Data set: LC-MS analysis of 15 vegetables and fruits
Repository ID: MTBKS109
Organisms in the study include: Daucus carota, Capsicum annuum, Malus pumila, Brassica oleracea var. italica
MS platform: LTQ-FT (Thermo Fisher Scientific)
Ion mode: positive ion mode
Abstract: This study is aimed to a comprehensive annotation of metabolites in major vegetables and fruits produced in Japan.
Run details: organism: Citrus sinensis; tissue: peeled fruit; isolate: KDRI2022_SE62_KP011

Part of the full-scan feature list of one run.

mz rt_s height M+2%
753.185 2272 8.7e4 -
608.274 2272 3.7e4 -
628.168 2276 1.0e5 -
193.086 2276 5.4e4 -
558.248 2276 4.2e4 -
959.680 2276 2.4e4 -
315.071 2279 8.5e4 -
683.247 2279 5.6e4 -
491.209 2279 3.2e4 -
506.224 2283 9.0e4 -
787.229 2283 8.3e4 -
448.254 2283 4.9e4 -
420.222 2283 4.1e4 -
471.186 2283 4.0e4 -
371.097 2283 2.9e4 -
223.133 2283 2.6e4 -
517.218 2285 8.6e4 -
417.175 2285 7.3e4 -
613.267 2285 3.8e4 -
485.206 2285 1.9e4 -
536.212 2290 1.0e5 -
547.237 2290 7.9e4 -
529.220 2290 6.2e4 -
435.149 2290 5.8e4 -
297.060 2290 4.5e4 -
564.265 2290 4.3e4 -
372.182 2290 3.0e4 -
369.117 2290 3.0e4 -
325.210 2290 7.7e3 -
387.127 2295 2.4e4 -
1120.608 2295 2.1e4 -
289.092 2295 8.9e3 -
785.213 2299 1.2e5 -
521.202 2299 7.0e4 -
265.143 2299 6.1e4 -
531.209 2299 4.2e4 -
334.139 2299 4.2e4 -
739.328 2299 4.2e4 -
495.186 2303 6.7e4 -
377.145 2303 6.3e4 -
202.043 2303 5.7e4 -
553.188 2303 4.2e4 -
846.069 2303 1.9e4 -
535.109 2303 1.8e4 -
724.260 2312 1.1e5 -
517.227 2312 9.7e4 -
307.103 2312 8.0e4 -
493.228 2312 5.5e4 -
915.236 2312 5.0e4 -
753.347 2312 3.3e4 -
538.292 2312 2.0e4 -
871.249 2316 7.8e4 -
497.105 2316 7.2e4 -
934.319 2316 4.6e4 -
329.159 2316 3.7e4 -
955.244 2316 3.7e4 -
967.426 2316 2.7e4 -
749.284 2316 1.8e4 -
772.246 2316 1.6e4 -
631.367 2319 8.0e4 -
504.208 2319 5.6e4 -
404.118 2319 4.8e4 -
419.170 2323 2.6e4 -
364.159 2326 2.7e4 -
346.149 2328 7.1e4 -
331.175 2328 5.0e4 -
470.186 2328 3.8e4 -
606.257 2328 3.8e4 -
254.102 2328 1.4e4 -
644.218 2331 1.0e5 -
453.160 2331 7.6e4 -
319.081 2331 7.0e4 -
483.145 2331 3.2e4 -
506.223 2331 2.9e4 -
789.247 2331 2.8e4 -
443.152 2331 2.6e4 -
451.145 2331 2.1e4 -
499.123 2331 1.9e4 -
389.218 2335 1.2e5 -
581.149 2335 1.0e5 -
478.192 2335 8.1e4 -
195.065 2335 5.1e4 -
461.165 2335 4.4e4 -
562.249 2335 4.1e4 -
1030.326 2335 3.7e4 -
691.275 2335 3.4e4 -
409.112 2335 2.0e4 -
917.292 2339 1.1e5 -
587.223 2339 5.3e4 -
374.144 2339 5.0e4 -
207.065 2339 4.2e4 -
266.102 2339 2.9e4 -
751.776 2339 2.8e4 -
236.092 2339 2.7e4 -
404.155 2342 1.2e5 -
635.256 2342 4.8e4 -
539.173 2342 4.2e4 -
387.129 2342 2.5e4 -
207.158 2342 1.1e4 -
571.239 2346 8.5e4 -
409.182 2346 7.1e4 -
430.243 2346 6.7e4 -
248.164 2346 4.5e4 -
693.295 2346 4.0e4 -
675.750 2348 8.8e4 -
690.353 2348 8.5e4 -
266.175 2348 7.4e4 -
425.158 2348 6.9e4 -
502.264 2348 5.7e4 -
614.306 2348 5.3e4 -
748.641 2348 4.8e4 -
561.210 2348 3.6e4 -
369.190 2348 3.5e4 -
413.180 2348 3.3e4 -
615.792 2348 3.3e4 -
681.166 2351 7.2e4 -
529.227 2351 6.4e4 -
564.265 2355 1.0e5 -
596.261 2355 2.1e4 -
840.294 2355 1.9e4 -
385.147 2355 1.8e4 -
449.144 2360 8.3e4 -
303.086 2360 8.1e4 -
519.207 2360 7.2e4 -
967.427 2360 3.5e4 -
326.138 2360 3.1e4 -
592.296 2360 2.7e4 -
847.066 2360 2.2e4 -
1124.108 2360 2.1e4 -
563.834 2360 1.8e4 -
878.233 2363 5.2e4 -
536.235 2363 5.2e4 -
785.215 2368 4.5e4 -
385.185 2368 3.3e4 -
177.054 2368 1.6e4 -
489.196 2372 8.8e4 -
383.097 2372 7.5e4 -
471.185 2372 4.5e4 -
265.144 2372 4.4e4 -
528.229 2372 2.9e4 -
223.133 2372 2.8e4 -
579.231 2372 2.3e4 -
431.225 2372 2.2e4 -
340.160 2372 1.4e4 -
845.086 2372 1.2e4 -
606.276 2374 1.0e5 -
231.113 2374 8.0e4 -
571.239 2374 6.5e4 -
644.219 2374 3.1e4 -
445.170 2374 2.9e4 -
818.225 2374 2.6e4 -
398.165 2374 2.2e4 -
423.089 2374 2.1e4 -
634.304 2374 2.0e4 -
609.214 2374 1.9e4 -
364.196 2374 1.9e4 -
596.251 2374 1.8e4 -
269.138 2377 9.0e4 -
675.288 2377 4.6e4 -
380.192 2377 3.5e4 -
611.283 2377 3.5e4 -
506.243 2377 2.4e4 -
249.060 2377 2.3e4 -
251.128 2377 2.2e4 -
593.248 2380 2.6e4 -
451.144 2380 1.8e4 -
681.165 2383 6.0e4 -
693.295 2383 3.8e4 -
613.268 2383 2.4e4 -
490.207 2387 6.0e4 -
457.169 2387 4.8e4 -
439.159 2387 4.0e4 -
387.128 2387 3.4e4 -
710.319 2387 2.7e4 -
361.131 2387 2.3e4 -
381.141 2387 1.4e4 -
536.258 2387 1.1e4 -
411.110 2387 1.1e4 -
531.243 2391 8.1e4 -
563.232 2391 6.8e4 -
581.149 2394 1.1e5 -
534.218 2394 2.7e4 -
555.149 2394 1.7e4 -
539.172 2398 3.3e4 -
751.771 2398 2.1e4 -
501.233 2398 1.8e4 -
243.122 2402 9.0e4 -
771.233 2402 7.4e4 -
680.249 2402 1.6e4 -
230.102 2402 1.3e4 -
427.158 2406 2.8e4 -
405.176 2406 2.4e4 -
199.029 2406 1.2e4 -
887.282 2410 1.0e5 -
606.257 2410 8.1e4 -
376.232 2410 6.4e4 -
664.224 2410 6.2e4 -
904.303 2410 5.1e4 -
359.169 2410 4.3e4 -
304.158 2410 4.2e4 -
336.144 2410 2.6e4 -
538.266 2414 9.0e4 -
387.201 2414 7.7e4 -
725.230 2414 6.0e4 -
517.228 2414 4.2e4 -
475.141 2414 3.0e4 -
348.202 2414 2.1e4 -
682.308 2418 6.6e4 -
470.186 2418 6.2e4 -
453.160 2421 1.2e5 -
410.202 2421 9.9e4 -
873.228 2421 5.8e4 -
756.288 2421 4.8e4 -
641.172 2421 3.7e4 -
724.245 2421 3.0e4 -
675.246 2421 2.8e4 -
686.301 2425 8.1e4 -
507.224 2425 5.5e4 -
438.233 2425 5.2e4 -
449.107 2425 4.7e4 -
614.298 2425 3.9e4 -
651.269 2425 3.8e4 -
476.216 2425 2.2e4 -
389.217 2428 7.1e4 -
543.207 2428 3.3e4 -
471.202 2428 2.8e4 -
295.085 2428 2.0e4 -
581.190 2428 2.0e4 -
638.277 2428 1.8e4 -
398.166 2432 1.0e5 -
487.180 2432 7.4e4 -
673.222 2432 6.1e4 -
223.133 2432 4.8e4 -
577.211 2432 4.4e4 -
419.095 2432 3.4e4 -
959.681 2432 2.6e4 -
594.238 2432 2.4e4 -
504.212 2432 2.4e4 -
839.173 2432 2.1e4 -
363.128 2432 2.0e4 -
327.144 2436 7.1e4 -
403.121 2436 6.2e4 -
426.196 2436 4.2e4 -
625.177 2436 3.8e4 -
875.352 2436 3.4e4 -
579.221 2436 3.1e4 -
566.244 2436 3.0e4 -
309.133 2436 2.7e4 -
528.224 2436 2.3e4 -
797.212 2439 1.2e5 -
596.256 2439 8.6e4 -
387.129 2439 4.2e4 -
475.219 2439 3.7e4 -
413.212 2445 9.7e4 -
369.154 2445 1.9e4 -
598.168 2445 1.8e4 -
305.123 2449 1.1e5 -
393.102 2449 1.0e5 -
345.116 2449 4.0e4 -
411.112 2449 3.5e4 -
601.209 2449 3.3e4 -
531.206 2449 3.3e4 -
368.191 2449 3.1e4 -
361.090 2449 3.0e4 -
231.050 2449 2.2e4 -
249.060 2449 2.1e4 -
635.256 2449 1.5e4 -
207.159 2449 1.3e4 -
443.149 2454 1.1e5 -
757.219 2454 1.1e5 -
551.212 2454 6.3e4 -
774.245 2459 6.3e4 -
391.123 2459 4.7e4 -
625.176 2463 7.8e4 -
529.219 2463 6.4e4 -
279.169 2463 2.2e4 -
410.202 2466 7.0e4 -
881.226 2466 6.2e4 -
897.206 2466 5.5e4 -
440.120 2466 3.3e4 -
325.113 2466 2.9e4 -
439.123 2470 9.0e4 -
841.238 2470 8.6e4 -
883.206 2470 7.5e4 -
913.171 2470 6.1e4 -
225.148 2470 5.1e4 -
404.228 2470 4.7e4 -
432.260 2470 3.5e4 -
289.092 2470 1.2e4 -
422.108 2473 5.7e4 -
637.268 2473 5.5e4 -
654.297 2473 3.3e4 -
531.237 2473 2.4e4 -
303.086 2476 1.0e5 -
971.212 2479 1.0e5 -
939.278 2479 9.9e4 -
449.143 2479 9.6e4 -
970.204 2479 9.3e4 -
737.229 2479 7.9e4 -
978.345 2479 7.6e4 -
955.249 2479 7.5e4 -
941.253 2479 7.0e4 -
453.160 2479 4.3e4 -
562.949 2479 2.3e4 -
661.271 2483 7.5e4 -
324.207 2483 4.5e4 -
391.160 2483 2.1e4 -
362.196 2486 1.0e5 -
543.235 2486 1.0e5 -
738.263 2486 8.6e4 -
433.113 2493 1.2e5 -
216.123 2493 4.4e4 -
393.102 2496 8.0e4 -
758.250 2500 1.2e5 -
478.228 2500 7.0e4 -
671.965 2500 5.7e4 -
435.127 2500 3.5e4 -
847.071 2500 2.5e4 -
565.305 2500 1.6e4 -
681.167 2504 1.1e5 -
614.739 2504 8.8e4 -
265.143 2504 7.7e4 -
747.090 2504 7.2e4 -
964.827 2504 6.7e4 -
742.387 2504 5.9e4 -
962.246 2504 5.0e4 -
627.191 2504 4.4e4 -
517.219 2504 2.3e4 -
828.381 2508 1.1e5 -
387.202 2508 1.0e5 -
843.096 2508 7.1e4 -
614.308 2508 6.6e4 -
674.482 2508 4.6e4 -
615.790 2508 4.1e4 -
650.267 2508 4.1e4 -
364.197 2508 3.6e4 -
394.915 2508 2.7e4 -
664.284 2508 2.5e4 -
625.176 2512 1.1e5 -
908.101 2515 6.3e4 -
352.160 2515 5.5e4 -
531.207 2515 5.2e4 -
551.213 2520 5.0e4 -
901.254 2525 3.9e4 -
476.177 2530 8.0e4 -
663.287 2530 5.6e4 -
692.276 2533 9.0e4 -
619.261 2533 6.1e4 -
696.270 2533 2.2e4 -
485.238 2533 1.7e4 -
529.228 2536 7.0e4 -
665.172 2536 5.7e4 -
670.285 2536 5.4e4 -
387.165 2536 4.2e4 -
449.164 2536 4.1e4 -
495.243 2536 3.3e4 -
490.229 2536 2.9e4 -
369.155 2536 1.4e4 -
968.343 2540 5.9e4 -
340.196 2540 5.0e4 -
368.228 2540 4.3e4 -
443.191 2544 6.9e4 -
683.218 2544 4.9e4 -
252.087 2549 1.6e4 -
671.962 2552 4.8e4 -
530.293 2552 2.5e4 -
235.169 2556 1.1e5 -
397.221 2556 7.0e4 -
437.215 2556 3.5e4 -
453.187 2556 3.2e4 -
611.606 2556 2.0e4 -
413.217 2560 5.9e4 -
610.568 2560 4.1e4 -
432.259 2560 3.1e4 -
512.228 2564 5.9e4 -
223.133 2564 5.9e4 -
402.212 2564 3.9e4 -
430.242 2564 3.0e4 -
411.113 2568 5.3e4 -
434.199 2568 2.8e4 -
387.130 2568 2.7e4 -
385.152 2568 9.0e3 -
520.239 2571 6.5e4 -
596.254 2571 5.4e4 -
621.288 2571 4.9e4 -
887.422 2571 3.9e4 -
383.097 2571 2.5e4 -
307.102 2574 8.9e4 -
709.198 2574 8.5e4 -
548.270 2574 5.5e4 -
785.212 2574 5.3e4 -
453.232 2574 5.2e4 -
492.237 2578 2.9e4 -
962.427 2582 1.2e5 -
511.157 2582 1.0e5 -
207.138 2582 9.1e4 -
588.264 2582 5.9e4 -
516.243 2582 5.1e4 -
543.166 2582 3.6e4 -
1003.299 2582 3.0e4 -
